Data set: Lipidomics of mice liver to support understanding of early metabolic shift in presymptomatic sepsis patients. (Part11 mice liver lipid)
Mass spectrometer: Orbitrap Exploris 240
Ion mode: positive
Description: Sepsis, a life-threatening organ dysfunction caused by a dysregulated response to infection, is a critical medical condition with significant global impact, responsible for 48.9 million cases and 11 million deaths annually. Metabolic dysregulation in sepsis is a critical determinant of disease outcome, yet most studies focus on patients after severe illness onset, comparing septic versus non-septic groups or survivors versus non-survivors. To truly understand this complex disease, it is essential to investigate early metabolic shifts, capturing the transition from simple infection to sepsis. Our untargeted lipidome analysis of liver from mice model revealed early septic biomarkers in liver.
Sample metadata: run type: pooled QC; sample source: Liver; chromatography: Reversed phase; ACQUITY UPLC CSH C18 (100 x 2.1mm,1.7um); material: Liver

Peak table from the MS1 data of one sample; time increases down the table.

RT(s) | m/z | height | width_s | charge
969 | 940.833 | 3.3e6 | 4 | 1
969 | 202.078 | 1.2e6 | 7 | 1
969 | 913.797 | 3.5e5 | 4 | -
971 | 978.848 | 7.2e5 | 4 | 1
971 | 896.769 | 3.3e5 | 3 | -
972 | 922.786 | 1.7e6 | 5 | 1
972 | 927.741 | 9.9e5 | 4 | 1
972 | 943.716 | 8.2e5 | 4 | 1
972 | 948.801 | 7.7e5 | 5 | 1
972 | 782.723 | 3.6e5 | 9 | -
972 | 964.833 | 3.4e5 | 5 | 1
972 | 1425.392 | 1.0e6 | 4 | 1
972 | 1424.391 | 7.0e5 | 3 | -
972 | 953.758 | 4.8e5 | 5 | 1
972 | 969.732 | 3.9e5 | 5 | 1
974 | 1100.312 | 3.4e6 | 3 | 2
974 | 936.789 | 1.8e6 | 3 | 2
974 | 936.288 | 9.6e5 | 3 | -
976 | 860.770 | 3.8e5 | 5 | 1
976 | 886.786 | 2.9e5 | 5 | 1
979 | 919.716 | 3.7e5 | 5 | -
981 | 829.798 | 4.3e6 | 4 | 1
981 | 834.754 | 2.7e6 | 4 | 1
981 | 1137.321 | 2.4e6 | 3 | 2
981 | 885.861 | 1.8e6 | 5 | 1
981 | 850.728 | 1.4e6 | 4 | 1
981 | 871.845 | 9.1e5 | 5 | 1
981 | 857.830 | 8.4e5 | 4 | 1
981 | 828.791 | 3.0e5 | 5 | -
982 | 801.693 | 4.7e5 | 7 | 1
982 | 973.297 | 8.8e5 | 4 | 2
983 | 869.699 | 8.8e5 | 5 | 1
983 | 796.739 | 7.4e5 | 7 | 1
983 | 822.754 | 5.7e5 | 6 | 1
984 | 848.770 | 3.6e6 | 5 | 1
984 | 853.726 | 1.9e6 | 5 | 1
984 | 890.817 | 6.7e5 | 5 | 1
984 | 852.801 | 4.3e5 | 6 | 1
984 | 895.715 | 4.2e6 | 5 | 1
984 | 904.831 | 2.3e6 | 4 | 1
985 | 905.757 | 4.4e6 | 5 | 1
985 | 956.864 | 3.7e6 | 5 | 1
985 | 916.833 | 3.4e6 | 4 | 1
985 | 942.848 | 1.8e6 | 5 | 1
985 | 915.814 | 3.1e5 | 4 | -
986 | 921.731 | 2.5e6 | 5 | 1
986 | 928.833 | 2.0e6 | 4 | 1
986 | 926.816 | 8.5e5 | 5 | 1
987 | 1174.330 | 1.3e6 | 3 | -
987 | 931.773 | 3.4e5 | 5 | 1
988 | 1174.831 | 3.2e6 | 3 | 2
990 | 1010.808 | 1.2e6 | 3 | 2
990 | 1010.307 | 5.6e5 | 4 | -
991 | 810.755 | 4.7e5 | 9 | 1
991 | 815.710 | 3.1e5 | 8 | 1
994 | 1211.841 | 2.1e6 | 3 | 2
994 | 1211.340 | 8.6e5 | 3 | -
996 | 1047.817 | 7.9e5 | 4 | 2
996 | 1047.317 | 3.6e5 | 4 | -
999 | 1248.850 | 1.4e6 | 3 | 2
999 | 1248.349 | 5.5e5 | 3 | -
1000 | 876.801 | 3.3e6 | 4 | 1
1000 | 881.757 | 1.9e6 | 4 | 1
1000 | 932.864 | 1.7e6 | 4 | 1
1000 | 897.730 | 1.1e6 | 4 | 1
1000 | 824.770 | 1.1e6 | 5 | 1
1000 | 850.786 | 1.0e6 | 4 | 1
1000 | 918.848 | 7.3e5 | 4 | 1
1000 | 906.846 | 6.8e5 | 4 | 1
1000 | 855.741 | 6.6e5 | 4 | 1
1000 | 880.832 | 6.5e5 | 5 | 1
1000 | 829.725 | 6.4e5 | 5 | 1
1000 | 944.864 | 4.1e5 | 5 | 1
1000 | 871.715 | 3.0e5 | 5 | 1
1000 | 845.699 | 3.0e5 | 5 | 1
1001 | 902.817 | 2.1e6 | 5 | 1
1001 | 907.772 | 1.1e6 | 5 | 1
1001 | 958.879 | 9.4e5 | 5 | 1
1001 | 923.746 | 6.8e5 | 5 | 1
1001 | 930.846 | 4.9e5 | 4 | 1
1002 | 928.832 | 3.9e5 | 5 | 1
1002 | 1084.826 | 5.6e5 | 4 | 2
1004 | 1285.359 | 4.1e5 | 3 | 2
1008 | 838.786 | 2.8e5 | 8 | 1
1010 | 1322.869 | 7.1e5 | 3 | 2
1011 | 1338.278 | 4.7e5 | 3 | 1
1017 | 852.802 | 5.9e5 | 5 | 1
1017 | 908.864 | 3.7e5 | 5 | 1
1017 | 857.757 | 3.7e5 | 5 | 1
1017 | 878.817 | 2.8e5 | 5 | 1
1020 | 1396.888 | 3.0e5 | 3 | 2
1023 | 758.570 | 7.0e5 | 3 | 1
1032 | 880.832 | 4.3e5 | 5 | 1
1032 | 936.895 | 2.9e5 | 4 | 1
1040 | 758.569 | 4.3e5 | 4 | 1
1046 | 908.864 | 3.0e5 | 5 | 1
1056 | 758.569 | 3.8e5 | 3 | -
1117 | 758.569 | 1.1e6 | 3 | 1
1117 | 810.603 | 3.0e5 | 5 | -
1117 | 783.574 | 2.9e5 | 4 | -
1128 | 759.571 | 4.4e5 | 3 | -
1222 | 721.579 | 4.0e5 | 298 | -
1234 | 371.241 | 6.3e5 | 290 | -
1236 | 228.105 | 9.1e5 | 182 | 1
1258 | 216.923 | 5.1e5 | 201 | -
1259 | 388.394 | 2.8e6 | 477 | 1
1259 | 420.885 | 3.0e5 | 35 | -
1260 | 360.363 | 1.4e6 | 339 | -
1261 | 226.952 | 2.1e6 | 8 | 1
1261 | 498.901 | 7.1e5 | 7 | 1
1261 | 242.925 | 2.9e5 | 7 | -
1261 | 612.882 | 2.9e5 | 5 | 1
1262 | 430.914 | 1.1e6 | 7 | 1
1262 | 566.889 | 7.7e5 | 6 | 1
1262 | 362.926 | 7.3e5 | 6 | 1
1262 | 634.876 | 5.9e5 | 5 | 1
1262 | 272.944 | 5.5e5 | 8 | 1
1262 | 702.864 | 4.9e5 | 5 | 1
1262 | 770.851 | 4.0e5 | 5 | 1
1262 | 395.411 | 3.7e5 | 3 | -
1262 | 838.839 | 3.5e5 | 5 | -
1262 | 408.919 | 3.4e5 | 7 | 1
1262 | 424.897 | 3.5e5 | 7 | -
1262 | 492.884 | 3.1e5 | 7 | -
1263 | 288.922 | 7.4e5 | 11 | -
